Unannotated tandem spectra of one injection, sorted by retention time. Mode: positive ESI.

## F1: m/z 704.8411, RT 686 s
idx|Peak m/z|Relative intensity
1|117.095|265
2|175.138|248
3|331.212|199
4|380.248|298
5|389.257|319
6|409.272|505
7|438.288|457
8|438.793|210
9|447.292|335
10|467.313|403
11|496.329|345
12|505.336|453
13|525.355|331
14|554.375|183
15|554.876|238
16|563.376|223
17|621.416|352
18|679.459|303
19|685.709|211
20|686.805|385
21|687.135|249
22|687.475|188
23|701.478|455
24|701.813|843
25|702.154|388
26|702.481|259
27|702.975|634
28|703.228|999

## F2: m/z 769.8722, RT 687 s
idx|Peak m/z|Relative intensity
1|158.969|6
2|347.205|8
3|395.258|9
4|417.265|6
5|417.770|8
6|475.801|9
7|496.337|14
8|504.834|8
9|505.337|8
10|511.343|7
11|518.850|6
12|563.385|6
13|583.392|9
14|620.416|7
15|706.155|22
16|706.491|19
17|706.825|10
18|707.150|8
19|720.766|6
20|720.822|39
21|721.164|38
22|721.498|57
23|721.829|14
24|722.154|16
25|737.501|7
26|750.507|13
27|750.854|11
28|769.862|999

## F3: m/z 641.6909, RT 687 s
idx|Peak m/z|Relative intensity
1|158.966|614
2|482.817|598
3|569.380|999
4|638.185|904
5|638.435|598
6|638.778|826

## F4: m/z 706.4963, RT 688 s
idx|Peak m/z|Relative intensity
1|175.136|5
2|380.249|10
3|389.253|7
4|409.270|12
5|409.766|6
6|438.291|13
7|447.295|12
8|467.310|15
9|467.814|5
10|496.331|11
11|505.334|8
12|525.352|7
13|554.372|7
14|563.376|5
15|621.417|8
16|679.461|9
17|686.807|6
18|687.134|7
19|702.976|6
20|703.228|12
21|703.476|9
22|703.732|6
23|706.486|999

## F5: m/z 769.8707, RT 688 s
idx|Peak m/z|Relative intensity
1|117.095|7
2|226.957|9
3|380.251|6
4|431.276|7
5|445.281|6
6|447.295|8
7|453.297|9
8|467.309|7
9|475.310|10
10|496.336|6
11|504.344|6
12|504.824|6
13|525.354|8
14|562.371|7
15|563.370|6
16|706.162|13
17|706.487|7
18|706.831|7
19|707.157|6
20|720.833|20
21|721.154|36
22|721.504|26
23|750.502|7
24|753.503|6
25|766.524|10
26|767.190|8
27|767.504|10
28|769.860|999

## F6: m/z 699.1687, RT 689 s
idx|Peak m/z|Relative intensity
1|117.095|312
2|157.108|173
3|175.136|185
4|313.201|237
5|342.219|210
6|351.227|209
7|380.248|554
8|389.251|447
9|409.269|839
10|438.288|999
11|438.797|271
12|439.295|182
13|447.296|571
14|467.310|506
15|467.813|439
16|496.331|687
17|496.836|243
18|505.338|330
19|525.354|463
20|525.852|287
21|554.376|332
22|563.373|189
23|612.415|176
24|621.420|195
25|679.452|215
26|696.459|219
27|696.713|362
28|696.970|186

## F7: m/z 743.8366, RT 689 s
idx|Peak m/z|Relative intensity
1|132.107|60
2|687.135|57
3|706.485|66
4|720.829|850
5|721.162|999
6|721.496|669
7|721.830|322
8|722.160|121
9|740.164|47
10|740.515|96
11|740.843|150
12|741.176|58

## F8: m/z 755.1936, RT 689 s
idx|Peak m/z|Relative intensity
1|99.084|16
2|158.969|14
3|186.128|11
4|389.253|15
5|395.257|13
6|409.267|12
7|438.294|13
8|438.795|13
9|453.290|17
10|467.317|11
11|496.330|15
12|554.387|19
13|706.153|96
14|706.487|91
15|706.820|85
16|707.152|30
17|707.485|14
18|711.468|21
19|735.501|44
20|735.832|62
21|736.170|37
22|736.498|15
23|739.744|16
24|751.178|11
25|752.178|15
26|752.524|17
27|753.508|18
28|755.185|999

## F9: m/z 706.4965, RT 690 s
idx|Peak m/z|Relative intensity
1|117.095|7
2|380.247|9
3|389.254|9
4|409.271|7
5|438.293|14
6|447.293|10
7|467.310|12
8|467.810|7
9|496.333|9
10|496.831|5
11|505.337|7
12|525.353|7
13|554.373|5
14|563.378|8
15|621.416|7
16|679.460|10
17|703.221|6
18|706.487|999

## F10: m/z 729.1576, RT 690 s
idx|Peak m/z|Relative intensity
1|706.152|999
2|706.487|973
3|706.820|673
4|707.155|375
5|707.488|111
6|707.831|41
7|711.223|42
8|711.476|44
9|725.500|46

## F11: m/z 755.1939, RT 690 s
idx|Peak m/z|Relative intensity
1|132.105|9
2|157.108|10
3|371.250|9
4|380.244|10
5|395.252|12
6|424.279|10
7|438.296|12
8|447.295|16
9|453.289|10
10|467.313|8
11|496.830|8
12|706.154|67
13|706.487|85
14|706.829|52
15|707.155|30
16|707.485|13
17|711.218|8
18|735.510|31
19|735.738|9
20|735.839|24
21|736.174|17
22|736.519|9
23|739.754|9
24|751.513|22
25|752.516|22
26|752.841|9
27|753.533|9
28|755.185|999

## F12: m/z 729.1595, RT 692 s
idx|Peak m/z|Relative intensity
1|706.151|872
2|706.485|999
3|706.821|584
4|707.154|305
5|707.489|159
6|725.499|55
7|725.829|50
8|726.160|44

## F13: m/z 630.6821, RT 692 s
idx|Peak m/z|Relative intensity
1|133.088|29
2|226.954|22
3|511.345|25
4|627.428|25
5|628.411|20
6|628.909|30
7|629.085|23
8|630.674|999

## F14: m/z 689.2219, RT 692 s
idx|Peak m/z|Relative intensity
1|108.091|58
2|117.093|52
3|447.294|81
4|505.331|44
5|685.708|116
6|685.960|94
7|686.210|71
8|686.459|43
9|686.718|47
10|686.803|812
11|687.069|50
12|687.138|999
13|687.471|554

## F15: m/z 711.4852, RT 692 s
idx|Peak m/z|Relative intensity
1|373.238|44
2|389.251|44
3|409.269|62
4|409.781|46
5|431.281|62
6|438.293|52
7|467.311|76
8|489.325|71
9|496.335|42
10|687.130|69
11|692.476|44
12|706.493|76
13|706.821|43
14|707.153|114
15|707.487|324
16|707.825|999
17|708.156|450
18|708.495|114
19|708.825|48
20|709.484|131
21|709.742|147
22|711.476|525

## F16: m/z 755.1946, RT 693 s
idx|Peak m/z|Relative intensity
1|117.095|8
2|157.127|7
3|366.228|6
4|380.242|7
5|409.267|8
6|419.262|6
7|438.292|6
8|447.291|6
9|453.288|9
10|453.799|6
11|467.309|6
12|482.313|6
13|496.327|8
14|511.342|8
15|518.343|6
16|651.431|6
17|706.148|35
18|706.485|40
19|706.825|31
20|707.149|8
21|707.492|6
22|735.500|7
23|736.169|6
24|752.513|7
25|753.508|6
26|755.186|999

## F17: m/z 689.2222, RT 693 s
idx|Peak m/z|Relative intensity
1|99.085|60
2|108.090|89
3|175.139|62
4|186.129|45
5|216.926|49
6|389.246|41
7|467.313|41
8|468.312|42
9|577.375|44
10|621.417|55
11|674.700|40
12|679.451|44
13|685.700|58
14|685.958|76
15|686.202|80
16|686.419|48
17|686.464|41
18|686.805|697
19|687.063|47
20|687.139|999
21|687.474|710

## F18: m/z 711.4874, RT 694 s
idx|Peak m/z|Relative intensity
1|431.283|42
2|438.293|48
3|467.313|50
4|496.329|45
5|687.475|47
6|691.975|47
7|692.471|52
8|699.969|46
9|706.476|42
10|706.811|68
11|707.158|195
12|707.488|362
13|707.739|54
14|707.824|999
15|708.160|457
16|708.495|175
17|708.825|43
18|709.482|61
19|709.743|181

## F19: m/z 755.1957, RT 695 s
idx|Peak m/z|Relative intensity
1|117.094|9
2|157.127|5
3|175.137|7
4|409.265|12
5|419.260|7
6|424.274|7
7|438.289|8
8|453.297|7
9|467.318|6
10|482.319|9
11|496.328|6
12|505.338|6
13|511.339|13
14|525.352|5
15|540.358|6
16|627.420|6
17|706.151|25
18|706.486|38
19|706.822|23
20|707.154|13
21|707.493|7
22|735.512|5
23|737.505|6
24|755.185|999

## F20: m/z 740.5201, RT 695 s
idx|Peak m/z|Relative intensity
1|86.100|15
2|87.048|23
3|132.107|30
4|175.136|18
5|402.264|16
6|438.290|17
7|467.312|32
8|467.814|25
9|489.828|18
10|496.326|17
11|525.856|16
12|621.421|19
13|700.212|22
14|700.468|29
15|700.976|20
16|720.827|135
17|721.160|172
18|721.503|124
19|721.827|43
20|722.167|35
21|722.229|17
22|724.749|19
23|736.507|19
24|736.987|31
25|737.251|16
26|737.496|25
27|739.012|15
28|740.510|999

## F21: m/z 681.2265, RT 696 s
idx|Peak m/z|Relative intensity
1|663.700|41
2|677.709|62
3|677.956|421
4|678.206|999
5|678.457|828
6|678.706|556
7|678.954|259
8|679.210|68
9|679.447|105

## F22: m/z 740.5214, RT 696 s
idx|Peak m/z|Relative intensity
1|117.094|204
2|175.133|185
3|380.253|295
4|389.258|238
5|409.266|194
6|431.777|240
7|438.293|245
8|460.304|212
9|467.310|276
10|467.814|209
11|489.325|319
12|496.335|226
13|525.346|180
14|547.357|204
15|621.423|199
16|679.469|247
17|700.215|219
18|720.830|999
19|721.160|895
20|721.489|686
21|721.833|507
22|721.997|216
23|725.508|180
24|736.741|199
25|736.998|226
26|737.243|391
27|737.503|435
28|738.498|219

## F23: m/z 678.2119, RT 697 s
idx|Peak m/z|Relative intensity
1|439.278|16
2|454.971|26
3|467.811|21
4|641.409|18
5|674.706|56
6|674.958|33
7|675.202|35
8|676.657|18
9|678.204|999

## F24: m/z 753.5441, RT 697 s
idx|Peak m/z|Relative intensity
1|157.126|191
2|371.238|160
3|389.249|153
4|409.272|206
5|419.263|171
6|424.271|264
7|438.293|149
8|447.300|240
9|453.293|235
10|453.802|173
11|482.315|197
12|496.333|322
13|505.334|159
14|511.331|208
15|511.832|152
16|540.865|157
17|569.385|190
18|706.151|999
19|706.486|927
20|706.819|492
21|707.156|263
22|707.492|181
23|711.222|148
24|750.513|313
25|750.855|148
26|751.011|259
27|751.261|189

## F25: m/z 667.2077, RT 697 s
idx|Peak m/z|Relative intensity
1|158.969|131
2|226.954|158
3|410.261|120
4|446.285|156
5|482.316|141
6|652.685|162
7|652.927|132
8|663.519|132
9|663.692|999
10|663.776|122
11|663.945|908
12|664.194|913
13|664.437|448

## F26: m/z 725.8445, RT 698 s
idx|Peak m/z|Relative intensity
1|706.153|852
2|706.485|999
3|706.820|630
4|707.153|201
5|707.486|81
6|722.166|76
7|722.227|50
8|722.481|99
9|722.725|55

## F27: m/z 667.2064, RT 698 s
idx|Peak m/z|Relative intensity
1|158.968|23
2|226.955|56
3|446.287|24
4|562.369|21
5|591.390|20
6|652.675|25
7|663.435|25
8|663.692|120
9|663.944|99
10|664.187|116
11|664.442|85
12|664.771|19
13|665.430|20
14|667.197|999

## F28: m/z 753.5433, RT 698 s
idx|Peak m/z|Relative intensity
1|117.095|240
2|157.128|200
3|175.137|208
4|380.250|240
5|389.253|205
6|409.270|174
7|424.269|298
8|453.292|268
9|496.328|268
10|505.337|180
11|511.340|313
12|525.352|327
13|569.376|231
14|593.384|193
15|621.419|185
16|656.443|228
17|706.153|962
18|706.491|999
19|706.819|699
20|707.146|239
21|711.218|210
22|750.510|691
23|750.761|308
24|750.849|214
25|751.018|446
26|751.184|197
27|751.515|202

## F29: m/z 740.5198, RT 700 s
idx|Peak m/z|Relative intensity
1|117.095|360
2|175.139|262
3|186.127|557
4|380.249|293
5|402.261|494
6|409.271|496
7|431.283|308
8|433.281|325
9|438.288|257
10|460.305|321
11|467.309|358
12|467.816|268
13|489.322|263
14|496.323|258
15|505.335|311
16|525.357|330
17|547.358|345
18|554.369|315
19|621.411|355
20|720.823|413
21|724.493|310
22|725.832|258
23|736.740|928
24|736.993|817
25|737.237|850
26|737.495|999
27|738.510|292
28|739.014|295

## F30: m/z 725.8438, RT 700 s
idx|Peak m/z|Relative intensity
1|99.085|10
2|313.198|13
3|342.222|9
4|380.252|13
5|409.272|21
6|438.291|17
7|447.291|15
8|467.819|12
9|496.330|18
10|505.340|10
11|525.353|15
12|563.372|12
13|679.452|10
14|706.153|230
15|706.487|224
16|706.818|124
17|707.154|65
18|707.483|23
19|711.220|12
20|711.733|14
21|722.169|11
22|722.229|36
23|722.497|20
24|722.973|11
25|724.250|20
26|725.833|999

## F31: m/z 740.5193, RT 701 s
idx|Peak m/z|Relative intensity
1|117.094|5
2|373.242|6
3|380.249|6
4|389.251|7
5|402.263|9
6|409.269|8
7|438.286|6
8|460.307|7
9|467.311|9
10|489.319|5
11|491.317|7
12|496.826|6
13|518.344|9
14|525.354|6
15|547.359|7
16|679.462|7
17|723.483|5
18|725.490|6
19|736.740|16
20|736.997|14
21|737.244|17
22|737.501|13
23|740.509|999

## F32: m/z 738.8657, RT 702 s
idx|Peak m/z|Relative intensity
1|99.084|206
2|373.237|228
3|380.249|234
4|380.748|137
5|402.260|164
6|409.270|155
7|431.282|219
8|431.784|190
9|438.284|196
10|447.296|176
11|460.305|267
12|496.327|201
13|518.342|235
14|518.849|150
15|547.367|229
16|605.396|135
17|665.438|163
18|679.464|152
19|725.726|157
20|735.504|138
21|735.750|299
22|736.165|160
23|736.248|145
24|736.490|806
25|736.739|898
26|736.988|999
27|737.246|800

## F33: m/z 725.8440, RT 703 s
idx|Peak m/z|Relative intensity
1|117.095|244
2|157.107|140
3|175.135|211
4|313.200|158
5|351.225|140
6|380.251|239
7|389.253|257
8|409.268|420
9|438.291|359
10|438.790|154
11|447.290|378
12|467.309|404
13|467.813|209
14|496.329|322
15|496.835|185
16|505.333|176
17|525.353|386
18|563.378|196
19|621.421|138
20|679.466|236
21|706.149|999
22|706.486|904
23|706.818|431
24|707.156|314
25|724.003|221
26|724.253|180

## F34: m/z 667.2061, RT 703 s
idx|Peak m/z|Relative intensity
1|133.091|12
2|158.968|24
3|226.954|22
4|439.281|10
5|475.315|15
6|496.342|10
7|511.330|11
8|534.334|16
9|554.372|18
10|569.373|10
11|663.703|14
12|664.433|19
13|667.196|999

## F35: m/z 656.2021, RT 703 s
idx|Peak m/z|Relative intensity
1|158.966|383
2|226.953|742
3|504.329|505
4|652.685|437
5|652.931|883
6|653.187|999

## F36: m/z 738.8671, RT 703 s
idx|Peak m/z|Relative intensity
1|175.135|140
2|373.244|143
3|402.258|109
4|409.266|133
5|431.284|165
6|438.289|146
7|447.295|134
8|460.299|242
9|467.310|179
10|489.324|193
11|496.337|129
12|525.355|185
13|547.365|160
14|554.372|167
15|679.462|177
16|723.492|199
17|725.486|136
18|735.491|271
19|735.749|155
20|735.851|134
21|736.017|109
22|736.490|681
23|736.742|820
24|736.994|999
25|737.246|522

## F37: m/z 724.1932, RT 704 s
idx|Peak m/z|Relative intensity
1|186.128|229
2|233.178|252
3|313.203|199
4|389.251|376
5|409.271|417
6|438.288|536
7|447.294|340
8|467.309|464
9|467.812|234
10|496.332|332
11|496.828|221
12|505.337|215
13|525.354|386
14|563.373|277
15|621.413|399
16|679.463|252
17|706.153|572
18|706.487|824
19|706.814|247
20|720.825|653
21|721.163|999
22|721.482|386
23|721.829|424
24|721.980|286
25|722.230|253
26|722.478|225

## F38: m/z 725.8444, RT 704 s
idx|Peak m/z|Relative intensity
1|117.095|510
2|175.136|473
3|186.127|353
4|380.247|428
5|389.253|511
6|409.269|684
7|409.771|286
8|438.288|802
9|438.789|366
10|447.293|642
11|467.310|707
12|467.812|367
13|496.334|701
14|496.838|394
15|505.337|487
16|525.350|614
17|554.373|325
18|563.378|345
19|583.393|302
20|621.415|321
21|679.459|555
22|706.150|735
23|706.489|999
24|706.822|469
25|707.149|340
26|723.995|325
27|724.250|319

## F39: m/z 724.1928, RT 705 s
idx|Peak m/z|Relative intensity
1|117.095|377
2|157.106|448
3|380.252|590
4|389.253|569
5|409.268|893
6|438.287|948
7|438.792|548
8|447.292|613
9|467.315|768
10|467.811|476
11|496.330|694
12|496.832|420
13|525.349|500
14|525.846|390
15|554.372|390
16|563.375|567
17|583.392|367
18|621.419|580
19|679.462|743
20|706.151|438
21|706.477|590
22|720.826|823
23|721.164|999
24|721.492|707

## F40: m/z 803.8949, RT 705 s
idx|Peak m/z|Relative intensity
1|99.085|417
2|157.108|411
3|158.968|422
4|175.135|550
5|186.130|411
6|226.956|700
7|468.311|427
8|496.306|433
9|507.315|427
10|563.374|641
11|725.492|903
12|725.844|983
13|726.167|999
14|737.503|406
15|740.174|582
16|740.517|855
17|740.843|662
18|788.856|497

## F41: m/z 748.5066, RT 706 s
idx|Peak m/z|Relative intensity
1|725.497|999
2|725.833|887
3|726.166|692
4|726.504|325
5|726.834|133
6|727.167|80
7|744.847|46
8|745.501|47
9|745.837|50

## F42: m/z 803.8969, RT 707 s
idx|Peak m/z|Relative intensity
1|439.283|421
2|563.367|391
3|725.499|953
4|725.836|994
5|726.166|999
6|726.507|411
7|740.178|812
8|740.509|766
9|740.842|578
10|741.175|416
11|755.180|431
12|802.039|416

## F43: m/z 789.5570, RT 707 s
idx|Peak m/z|Relative intensity
1|409.267|231
2|446.282|354
3|447.298|245
4|467.815|245
5|475.309|288
6|540.366|208
7|562.864|295
8|577.391|218
9|583.408|243
10|621.411|221
11|679.466|203
12|725.496|518
13|725.823|848
14|726.173|458
15|737.499|253
16|740.177|605
17|740.504|999
18|740.835|781
19|741.174|216
20|774.540|198
21|786.792|203
22|787.601|196
23|787.771|243

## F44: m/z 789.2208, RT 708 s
idx|Peak m/z|Relative intensity
1|117.094|189
2|175.137|182
3|216.927|187
4|226.952|241
5|380.245|215
6|447.293|322
7|489.337|249
8|504.826|296
9|533.341|180
10|621.417|232
11|724.828|220
12|725.437|237
13|725.503|471
14|725.834|999
15|726.167|658
16|740.179|604
17|740.505|653
18|740.845|672
19|741.164|222
20|770.186|201
21|774.191|180
22|786.208|194
23|786.551|230

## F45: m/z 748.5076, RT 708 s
idx|Peak m/z|Relative intensity
1|725.498|918
2|725.832|999
3|726.166|678
4|726.500|380
5|726.836|131
6|727.166|50
7|744.840|47
8|745.840|53

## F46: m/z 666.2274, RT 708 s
idx|Peak m/z|Relative intensity
1|133.091|244
2|158.968|590
3|170.037|349
4|226.954|420
5|380.249|263
6|438.289|336
7|525.856|208
8|663.435|999
9|663.692|238
10|664.437|428

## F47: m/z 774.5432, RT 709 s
idx|Peak m/z|Relative intensity
1|157.107|88
2|170.031|81
3|226.950|79
4|496.334|81
5|554.875|100
6|725.494|392
7|725.833|999
8|726.166|590
9|726.493|232
10|726.840|107
11|737.514|123
12|754.852|212
13|755.187|198
14|755.518|167
15|771.528|107
16|771.875|135
17|772.191|87
18|772.277|93
19|772.530|138

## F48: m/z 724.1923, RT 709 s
idx|Peak m/z|Relative intensity
1|117.095|407
2|313.201|330
3|371.243|422
4|380.246|586
5|380.751|350
6|389.250|680
7|409.269|761
8|409.772|398
9|438.291|910
10|438.791|418
11|447.293|846
12|467.311|999
13|467.811|510
14|496.331|978
15|496.837|460
16|505.333|913
17|525.352|725
18|525.852|438
19|554.371|640
20|554.881|321
21|563.376|528
22|612.409|328
23|621.419|609
24|679.461|887
25|703.720|325
26|703.971|365
27|704.229|322
28|721.162|402

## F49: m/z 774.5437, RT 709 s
idx|Peak m/z|Relative intensity
1|175.139|85
2|389.258|84
3|409.266|158
4|424.272|146
5|438.289|119
6|467.309|156
7|482.318|99
8|709.476|98
9|725.495|872
10|725.735|136
11|725.827|999
12|725.994|84
13|726.161|543
14|726.500|319
15|726.823|107
16|754.850|148
17|755.186|137
18|772.201|132
19|772.500|91

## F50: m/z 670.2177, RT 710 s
idx|Peak m/z|Relative intensity
1|656.189|64
2|656.439|49
3|666.713|68
4|666.946|527
5|667.196|999
6|667.446|761
7|667.698|437
8|667.946|223
9|668.197|98
10|668.447|44

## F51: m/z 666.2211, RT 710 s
idx|Peak m/z|Relative intensity
1|158.966|447
2|226.953|996
3|467.322|341
4|583.395|433
5|645.682|288
6|663.424|999
7|663.666|255
8|664.426|622

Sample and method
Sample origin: Mus musculus
Instrument: impact
Study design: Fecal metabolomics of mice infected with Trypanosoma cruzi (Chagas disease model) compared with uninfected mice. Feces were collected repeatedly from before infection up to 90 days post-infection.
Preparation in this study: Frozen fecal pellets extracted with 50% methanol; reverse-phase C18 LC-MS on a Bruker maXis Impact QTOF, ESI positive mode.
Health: healthy
Latitude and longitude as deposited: 32.84 N, 117.26 W
Method: LC-MS C18 positive ESI, maXis Impact
Material: feces
Infection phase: post
Treatment: uninfected control
Extract: 50% methanol
Time: day 10 post-infection
Keywords: Chagas, fecal, Trypanosoma cruzi
Repository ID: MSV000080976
